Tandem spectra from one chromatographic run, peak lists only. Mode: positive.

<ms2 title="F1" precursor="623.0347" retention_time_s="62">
<mz>269.9355 289.9442 290.9279 309.9522 331.9535 333.9497 351.9569 353.9565 393.9705 413.9786 415.9731 455.9883 457.9822 475.9919 477.9889 540.0068 541.0105 558.0191 559.0204 623.0335</mz>
<intensity>4 6 4 4 13 5 8 4 18 11 14 18 7 22 37 93 10 31 4 100</intensity>
</ms2>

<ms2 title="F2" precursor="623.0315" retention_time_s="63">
<mz>269.9382 287.9481 289.9437 290.9250 291.9390 311.9484 329.9591 331.9527 333.9465 351.9611 353.9576 373.9631 393.9707 395.9635 411.9806 413.9759 415.9729 455.9881 457.9848 475.9946 477.9901 478.9889 540.0059 541.0089 558.0166 559.0173 623.0330</mz>
<intensity>4 5 8 4 5 4 4 12 4 10 5 5 22 5 4 16 14 23 7 22 40 4 100 11 32 4 95</intensity>
</ms2>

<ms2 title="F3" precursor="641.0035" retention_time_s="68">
<mz>120.0805 157.1102 166.0841 208.0667 237.0854 244.1476 275.1170 287.1177 292.9465 346.0503 387.1448 435.9953 440.1492 448.1353 454.2020 515.2983 538.6327 540.0227 541.0092 551.1403 582.0333 597.9509 602.0273 603.0147 604.0545 622.0282 637.9711 640.9999</mz>
<intensity>7 6 9 7 7 7 6 7 7 6 5 6 7 6 6 7 8 8 6 5 11 6 100 22 5 7 6 12</intensity>
</ms2>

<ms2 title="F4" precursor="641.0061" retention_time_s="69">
<mz>145.9492 159.0822 217.0936 290.9294 319.1619 334.0698 362.1372 370.1200 388.0496 461.1621 477.9693 482.1024 518.0127 540.0115 579.9522 582.0132 602.0190 603.0342</mz>
<intensity>10 8 13 11 8 9 9 9 9 13 12 9 10 11 9 15 100 12</intensity>
</ms2>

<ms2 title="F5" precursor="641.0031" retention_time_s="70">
<mz>212.1040 239.0302 251.0766 297.0107 297.0724 300.0035 338.1656 348.9982 387.1655 517.9950 519.0013 520.0024 540.0106 555.2142 563.0439 582.0221 602.0244 603.0187 641.0064</mz>
<intensity>8 5 6 7 6 6 7 6 5 9 6 8 11 5 6 7 100 11 32</intensity>
</ms2>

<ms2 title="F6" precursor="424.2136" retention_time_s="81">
<mz>114.0674 120.0899 134.0168 140.0771 150.0918 159.9759 165.0587 169.0607 184.1673 185.0284 185.0515 186.1005 193.0483 198.0180 201.0138 205.0278 205.0679 213.1265 221.0509 227.0167 261.0459 277.1356 295.1871 296.1689 313.2122 327.1180 332.2212 337.1211 406.2043 407.1949 424.2152</mz>
<intensity>4 7 4 6 6 4 6 5 5 6 5 5 6 5 6 5 5 7 6 4 5 4 6 5 4 5 6 4 11 7 100</intensity>
</ms2>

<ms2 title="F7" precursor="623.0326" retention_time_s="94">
<mz>125.9955 269.9375 274.9314 287.9453 289.9431 290.9259 291.9387 329.9570 331.9531 351.9586 353.9548 393.9689 395.9653 413.9758 415.9705 455.9872 457.9829 475.9938 477.9883 478.9875 540.0052 541.0086 558.0168 559.0198 623.0322</mz>
<intensity>4 5 4 4 6 4 4 4 12 8 4 23 4 15 15 19 6 24 40 5 100 12 35 5 96</intensity>
</ms2>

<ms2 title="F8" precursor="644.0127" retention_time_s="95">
<mz>188.0057 191.0834 198.0966 215.1399 237.0767 257.1181 287.9446 310.1315 319.9913 351.9606 402.0404 424.9840 456.0079 457.9832 499.9941 518.0110 519.9727 542.0244 562.0313 578.9459 582.0450 598.9375 602.0206 603.0389 604.0345 622.0533 637.9724 641.2062 644.0092</mz>
<intensity>7 6 6 6 5 6 5 6 8 7 5 6 6 5 7 9 8 6 6 5 10 6 49 5 6 7 5 6 100</intensity>
</ms2>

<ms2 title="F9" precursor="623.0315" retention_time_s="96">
<mz>125.9961 269.9373 287.9473 289.9433 290.9275 291.9381 329.9586 331.9549 333.9486 351.9599 352.9450 353.9535 373.9651 393.9701 395.9659 413.9767 415.9724 455.9861 457.9820 475.9929 477.9892 478.9845 540.0065 541.0095 558.0173 559.0215 623.0334</mz>
<intensity>4 4 4 6 4 5 3 11 4 9 3 4 4 21 4 14 16 20 6 20 37 4 100 11 35 4 92</intensity>
</ms2>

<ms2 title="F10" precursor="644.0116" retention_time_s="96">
<mz>120.0890 157.0631 164.8985 212.1254 248.9792 311.9425 340.1544 382.1188 388.1936 393.9733 405.1298 410.1814 414.9595 417.0891 435.9720 445.2091 455.9817 517.9968 518.9955 522.0014 522.2010 546.0093 561.9984 563.0251 582.0225 586.3098 602.0192 603.0103 603.0363 617.9667 619.9744 622.0352 623.9601 637.9871 639.9881 644.0071</mz>
<intensity>5 6 6 8 6 6 7 5 6 8 6 6 6 6 6 6 6 8 5 6 5 5 6 6 19 6 46 7 7 8 7 9 7 8 8 100</intensity>
</ms2>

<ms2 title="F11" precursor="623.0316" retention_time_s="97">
<mz>125.9955 269.9375 287.9490 289.9436 290.9293 291.9383 329.9582 331.9528 351.9606 353.9539 393.9693 395.9669 413.9765 415.9729 455.9874 457.9837 475.9938 477.9896 478.9857 540.0057 541.0090 558.0176 623.0323</mz>
<intensity>4 4 4 6 5 4 4 11 7 4 22 4 14 13 20 6 22 35 4 100 10 30 88</intensity>
</ms2>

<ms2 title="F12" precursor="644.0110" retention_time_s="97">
<mz>185.0567 196.9626 266.9795 273.1581 290.9342 300.9868 352.0210 360.3233 371.9449 403.2180 424.9996 448.6548 461.0012 518.0132 521.9875 539.9417 540.0097 558.0157 561.9581 582.0222 582.0551 597.9545 601.8701 601.9558 602.0250 604.0116 618.9597 622.0306 640.9920 644.0086</mz>
<intensity>7 6 5 7 7 7 6 5 5 9 6 5 5 8 6 5 7 6 5 6 6 5 7 9 48 5 6 7 9 100</intensity>
</ms2>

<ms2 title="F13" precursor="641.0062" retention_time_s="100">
<mz>173.0180 255.1113 304.0610 326.1661 387.2753 469.1460 518.0062 571.1019 602.0219 603.0143</mz>
<intensity>7 7 7 7 8 6 10 6 100 13</intensity>
</ms2>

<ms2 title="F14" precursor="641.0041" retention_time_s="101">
<mz>127.0087 279.1375 316.0451 327.1605 373.8050 399.0963 441.0982 441.9922 456.9339 461.1259 471.1752 497.0622 539.9823 542.0258 543.1534 585.1813 601.9460 602.0212 603.0251 604.0357 623.0327</mz>
<intensity>4 5 5 4 4 5 7 5 4 4 5 4 4 4 4 4 5 100 9 5 5</intensity>
</ms2>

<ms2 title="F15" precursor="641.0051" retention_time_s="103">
<mz>195.1401 273.0674 300.9730 406.1785 434.9741 440.1237 456.9916 582.0180 602.0229 603.0322 622.0344 640.9978</mz>
<intensity>5 4 4 4 4 5 4 13 100 12 6 8</intensity>
</ms2>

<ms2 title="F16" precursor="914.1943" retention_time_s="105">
<mz>134.9917 136.0764 238.1518 249.1620 273.1464 274.1003 277.0567 291.1580 292.1723 293.1027 293.1709 294.1002 294.1261 294.1769 295.0914 295.1179 295.1637 327.0740 338.1710 342.2005 349.1550 412.2221 457.1044 477.4347 509.3236 513.0251 538.5928 622.0118 644.0103 666.9790 705.8819 729.9796 740.4863 748.0358 761.1237</mz>
<intensity>5 17 5 6 5 6 6 19 9 19 100 5 5 11 5 6 18 5 5 5 5 6 5 5 6 7 5 7 37 5 5 5 6 5 5</intensity>
</ms2>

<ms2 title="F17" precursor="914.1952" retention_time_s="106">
<mz>118.0697 136.0789 171.0012 223.0625 260.0540 286.9226 291.1600 292.1528 293.1080 293.1723 294.1670 294.1913 295.0811 295.1513 295.1839 296.1313 311.1864 376.1603 431.0270 515.0577 552.4362 602.0309 622.0269 644.0146 645.0142 737.9334 745.6361 761.0251</mz>
<intensity>5 10 3 4 4 4 6 4 11 100 5 4 6 7 12 4 4 5 4 4 4 3 5 27 4 3 4 4</intensity>
</ms2>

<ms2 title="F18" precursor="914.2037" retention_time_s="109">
<mz>164.9246 234.9247 291.1223 291.1607 293.0974 293.1345 293.1721 294.1090 294.1757 295.0768 295.1519 295.1834 297.0835 341.1913 434.9734 480.9342 507.5450 609.5319 644.0096 645.0228 651.0468 670.5772 690.1257 830.6226</mz>
<intensity>4 3 3 6 20 6 100 3 18 3 4 9 4 3 3 4 4 3 23 7 3 5 3 3</intensity>
</ms2>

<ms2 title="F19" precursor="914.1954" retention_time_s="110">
<mz>136.0803 291.1248 291.1602 293.0978 293.1712 294.1719 295.1227 295.1869 297.1317 311.1797 335.1763 397.0222 622.0200 635.6213 640.4092 644.0099 645.0088 652.1085 767.1901</mz>
<intensity>12 6 16 26 100 19 4 17 8 4 4 5 13 5 5 25 5 4 5</intensity>
</ms2>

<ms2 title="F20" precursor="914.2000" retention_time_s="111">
<mz>136.0814 177.0537 291.1611 292.1719 293.1004 293.1370 293.1731 294.1107 294.1753 294.2233 295.1651 297.1949 332.2441 438.9174 566.0698 622.0194 631.3806 643.9108 644.0097 645.0038</mz>
<intensity>6 5 13 4 28 16 100 4 29 4 13 5 4 4 4 7 4 5 31 5</intensity>
</ms2>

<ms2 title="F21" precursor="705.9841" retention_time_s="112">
<mz>169.1377 214.1223 235.1675 280.0517 286.9290 287.1073 293.1805 299.0096 306.9769 329.9636 331.0086 371.9687 374.6707 377.1481 388.8028 409.1379 438.1703 473.9170 485.9665 546.0375 557.9464 582.0179 602.0187 603.0486 604.0330 622.0301 644.0116 645.0074 685.9856 705.9819</mz>
<intensity>7 5 6 6 8 7 6 6 8 5 6 6 7 9 6 6 6 5 6 6 5 12 42 7 7 13 100 14 17 47</intensity>
</ms2>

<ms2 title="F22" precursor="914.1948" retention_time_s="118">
<mz>136.0780 164.9176 250.1366 265.1486 277.1531 289.1375 291.1588 293.1718 294.1027 294.1672 295.1635 296.1519 296.1839 307.1748 312.0871 331.2195 362.1600 455.2250 474.7792 545.6038 622.0096 622.0427 644.0158</mz>
<intensity>27 5 4 5 6 5 14 100 7 7 11 7 7 4 4 5 5 5 4 4 6 10 47</intensity>
</ms2>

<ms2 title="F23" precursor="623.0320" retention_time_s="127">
<mz>269.9383 287.9489 289.9431 290.9273 291.9388 329.9576 331.9527 333.9492 351.9609 352.9480 353.9562 373.9654 391.9727 393.9701 395.9665 411.9830 413.9750 415.9733 455.9871 457.9818 475.9937 477.9890 478.9872 540.0053 541.0070 558.0162 559.0220 623.0320</mz>
<intensity>5 4 7 4 4 4 11 4 9 3 6 4 4 22 4 3 14 13 21 6 24 38 4 100 12 34 5 94</intensity>
</ms2>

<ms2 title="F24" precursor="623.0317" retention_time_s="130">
<mz>204.9746 269.9378 287.9478 289.9432 290.9280 291.9386 329.9577 331.9537 333.9498 349.9638 351.9585 352.9457 353.9561 373.9625 391.9728 393.9705 395.9645 413.9761 415.9733 455.9872 457.9819 475.9930 477.9893 478.9857 540.0056 541.0089 558.0163 559.0204 623.0331</mz>
<intensity>3 4 5 8 4 4 4 12 4 4 9 4 4 4 4 24 4 15 14 21 6 23 36 4 100 11 33 4 89</intensity>
</ms2>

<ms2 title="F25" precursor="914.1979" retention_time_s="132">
<mz>136.0796 291.1543 293.1017 293.1718 294.1754 295.1651 295.1829 303.1619 309.0229 311.1849 331.2316 453.2278 464.0298 477.1170 509.2316 512.5524 612.0428 622.0231 644.0074 645.0032 645.0313 667.2081 705.9866 849.2468 862.1985</mz>
<intensity>3 14 8 100 14 7 10 3 3 6 4 3 3 3 3 4 3 5 29 3 4 3 3 3 3</intensity>
</ms2>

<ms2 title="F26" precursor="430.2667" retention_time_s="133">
<mz>104.0733 116.0720 130.0681 141.0674 148.0643 157.0997 157.1364 161.0931 163.0356 165.0745 175.1189 177.0445 185.1674 186.1475 186.1766 187.0798 199.1178 200.1041 200.1436 201.1174 202.0846 213.1288 213.1606 215.1224 218.1148 225.1590 228.1001 244.1281 288.1686 317.1897 325.2269 336.9657 352.1737 365.1239 372.2364 414.1188</mz>
<intensity>19 7 6 10 7 10 8 25 7 6 8 6 100 8 8 7 10 15 9 7 8 9 20 8 22 7 11 8 7 7 8 6 7 8 7 8</intensity>
</ms2>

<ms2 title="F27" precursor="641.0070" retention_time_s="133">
<mz>198.0854 222.0973 295.1086 340.1099 354.1698 360.1124 369.2010 381.9931 428.2574 456.0051 582.0190 602.0232 603.0267 637.9927</mz>
<intensity>7 7 7 7 8 7 7 8 7 8 10 100 17 11</intensity>
</ms2>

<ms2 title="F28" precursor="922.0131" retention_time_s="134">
<mz>185.1496 287.1306 301.0743 302.0702 305.1372 312.0464 321.9274 329.1424 339.1829 390.0364 548.1649 552.2121 611.1681 622.0756 637.5400 643.5677 673.6399 789.9844 827.3137 922.0115</mz>
<intensity>2 2 10 2 4 2 2 3 2 4 3 2 2 3 2 3 3 2 3 100</intensity>
</ms2>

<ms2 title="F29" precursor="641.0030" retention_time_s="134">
<mz>135.0594 174.0655 180.0878 185.9548 234.0557 246.9783 305.1309 320.9983 325.1573 340.1914 345.0799 358.9686 402.0500 403.1826 420.1844 435.1234 455.9875 501.9925 582.0108 583.0510 600.9813 602.0221 603.0191 603.1112 620.9796</mz>
<intensity>8 7 6 6 7 6 6 6 7 7 8 7 7 9 6 7 9 6 14 6 7 100 11 7 6</intensity>
</ms2>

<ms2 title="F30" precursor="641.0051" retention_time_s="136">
<mz>116.0780 136.0774 164.1070 246.9969 275.0697 281.0992 283.1848 298.1187 301.0846 314.0674 354.1494 390.1130 434.1071 458.1613 477.9879 485.8718 499.9473 517.9951 519.0206 540.0084 545.0079 562.0203 576.2122 579.3149 583.1367 601.9531 602.0240 603.0518 622.0367 641.0063</mz>
<intensity>10 17 12 8 9 9 11 11 10 8 8 8 8 8 10 10 8 8 9 11 8 13 11 9 10 9 100 16 16 10</intensity>
</ms2>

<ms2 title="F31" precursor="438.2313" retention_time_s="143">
<mz>109.0693 110.0743 112.0819 116.9670 119.0524 120.0805 127.0862 136.0786 140.0149 140.0732 162.0559 164.0382 172.0682 181.0950 181.1342 188.0749 211.0251 211.0950 212.1549 213.1202 221.1302 225.1427 243.0563 246.1043 247.0964 253.0576 259.0804 291.1472 307.1670 310.1722 369.1151 410.1757 415.1620 420.2332 423.1939 438.2340</mz>
<intensity>4 4 5 6 5 7 4 22 4 12 5 5 5 5 6 5 4 5 5 8 5 4 5 16 7 5 4 4 10 7 6 5 5 5 4 100</intensity>
</ms2>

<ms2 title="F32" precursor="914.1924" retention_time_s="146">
<mz>177.0532 197.1074 214.1226 289.1051 289.1475 291.1522 293.1017 293.1339 293.1719 294.1725 295.1288 295.1871 296.0965 331.2078 339.1629 405.1266 410.9973 417.1540 554.6644 576.6542 622.0453 628.2176 644.0107 645.0076 645.0519 683.3021 711.2165 712.5934 735.1461 867.3440</mz>
<intensity>5 5 4 8 4 48 4 7 100 16 5 11 4 4 4 5 4 4 4 5 5 5 47 5 4 5 5 5 4 4</intensity>
</ms2>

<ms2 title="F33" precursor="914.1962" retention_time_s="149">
<mz>164.9369 201.0690 201.1216 283.0745 289.2154 291.1557 292.1510 293.1700 294.1757 295.1563 295.1859 296.1025 296.1590 308.1362 311.0890 324.1244 325.1755 327.0710 345.0323 370.1847 381.0787 485.8082 525.2568 581.2430 585.1317 597.1315 622.0377 632.1993 644.0129 645.0138 651.0490 684.0519 686.4189 708.1114 776.0952</mz>
<intensity>4 3 3 3 3 29 4 100 9 5 12 4 4 3 3 3 4 3 3 3 3 6 4 3 3 3 4 4 29 4 3 3 3 3 4</intensity>
</ms2>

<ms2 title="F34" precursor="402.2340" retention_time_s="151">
<mz>110.0784 120.0886 128.0857 129.0716 133.0916 133.9757 136.0788 144.1049 145.1044 146.1142 152.0677 155.0942 159.1158 169.1346 186.1337 187.1065 189.1319 191.1147 197.1294 198.1281 209.1210 211.1202 212.0958 215.1383 220.0974 221.1058 223.0974 224.0543 240.1005 255.0904 257.1541 280.0853 367.2017 385.2358 393.9562 400.2005</mz>
<intensity>6 9 10 18 7 9 9 9 10 10 7 8 25 10 12 10 8 7 9 9 7 30 10 11 100 23 9 6 7 8 17 6 7 7 6 10</intensity>
</ms2>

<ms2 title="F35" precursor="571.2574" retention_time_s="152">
<mz>136.0775 141.1069 146.0672 156.0877 191.0559 199.1596 201.1254 209.0939 213.0632 213.0874 222.0876 226.0272 239.9156 242.0616 245.1935 261.0555 272.1443 279.0794 285.1722 289.1502 291.1044 291.1658 293.1389 293.1725 294.1755 295.0807 295.1181 295.1803 296.1516 301.0730 302.0742 311.1197 321.1343 361.1647 367.9583 381.1025</mz>
<intensity>2 3 3 3 2 3 3 2 3 3 2 4 3 2 3 4 3 3 3 4 3 5 10 59 11 5 7 3 3 100 16 2 3 2 2 3</intensity>
</ms2>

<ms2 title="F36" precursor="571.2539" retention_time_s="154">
<mz>129.1066 136.0737 141.1024 171.1127 185.1624 196.0668 199.0725 199.1436 204.1034 209.0178 211.1454 213.1240 226.0231 227.1113 235.1124 242.0663 265.1004 269.0284 291.1275 291.1618 293.1052 293.1384 293.1743 294.1691 295.0885 295.1561 296.1204 301.0726 302.0826 303.0728 326.1753 342.0828 356.1090 371.1655 478.1100 529.1270</mz>
<intensity>10 4 4 6 5 6 4 5 4 4 4 5 4 4 5 4 5 4 6 10 10 10 38 5 4 9 4 100 9 7 6 5 4 5 4 5</intensity>
</ms2>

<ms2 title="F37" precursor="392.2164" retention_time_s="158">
<mz>105.0770 109.0836 114.0600 116.0743 119.0915 120.0849 121.0652 127.0787 130.0534 135.1207 136.0786 137.0836 149.0248 150.0931 166.0841 171.0838 173.1035 182.1337 183.1080 184.0941 201.1199 211.1427 215.1078 217.1220 220.1037 229.1499 231.1113 232.0875 235.0521 237.1388 249.1594 259.0892 279.1349 325.1851 331.0746 358.0941</mz>
<intensity>5 5 5 16 6 15 4 4 6 4 100 7 4 4 4 4 4 19 11 4 7 10 8 4 5 9 6 5 4 4 26 4 11 5 4 4</intensity>
</ms2>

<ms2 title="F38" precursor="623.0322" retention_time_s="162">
<mz>125.9961 269.9371 287.9486 289.9430 291.9383 311.9460 329.9549 331.9531 333.9482 351.9592 353.9554 373.9633 393.9695 395.9661 413.9766 415.9712 455.9858 457.9832 475.9924 477.9893 478.9853 540.0051 541.0079 558.0157 559.0176 623.0321</mz>
<intensity>4 5 6 7 4 4 5 12 4 8 5 5 23 4 16 15 21 6 25 40 5 100 13 36 4 91</intensity>
</ms2>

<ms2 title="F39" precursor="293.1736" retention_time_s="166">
<mz>99.0509 102.1013 110.0745 117.0742 123.1241 129.0981 130.0883 132.0837 137.0563 143.0876 145.0516 145.1070 159.0866 159.1202 164.0798 164.9974 169.1422 170.1615 172.0834 174.0841 185.0533 185.0935 190.0592 202.1090 203.1146 205.1731 212.1002 212.1456 213.0792 214.0792 216.1525 221.0415 275.1620 276.1665 291.1552 293.1718</mz>
<intensity>2 2 2 2 2 2 2 2 2 4 4 2 4 2 2 2 2 2 2 2 2 2 2 3 2 2 2 3 3 2 2 2 13 4 3 100</intensity>
</ms2>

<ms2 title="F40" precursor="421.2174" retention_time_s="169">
<mz>120.0875 130.0915 131.0530 133.0531 134.0578 141.1067 144.1044 145.1055 146.9846 155.1246 157.0992 160.1006 165.1323 175.1549 178.0479 181.0993 186.1029 199.1479 202.1028 216.1223 217.1274 220.0961 223.0947 224.1149 229.1215 243.0918 243.1683 244.1196 249.1147 258.1881 262.1286 263.1348 264.1316 279.1369 285.8175 419.1630</mz>
<intensity>12 9 3 44 6 3 50 5 3 5 4 4 5 3 3 4 4 4 3 10 8 4 6 5 4 4 6 22 3 4 100 7 5 4 3 4</intensity>
</ms2>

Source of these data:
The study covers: Trachymyrmex septentrionalis, Trichoderma sp. JKS1884
Instrument: maXis
Extract: dichloromethane:methanol 2:1
Time: day 4
Treatment: PBS control
Material: fungus garden
Study: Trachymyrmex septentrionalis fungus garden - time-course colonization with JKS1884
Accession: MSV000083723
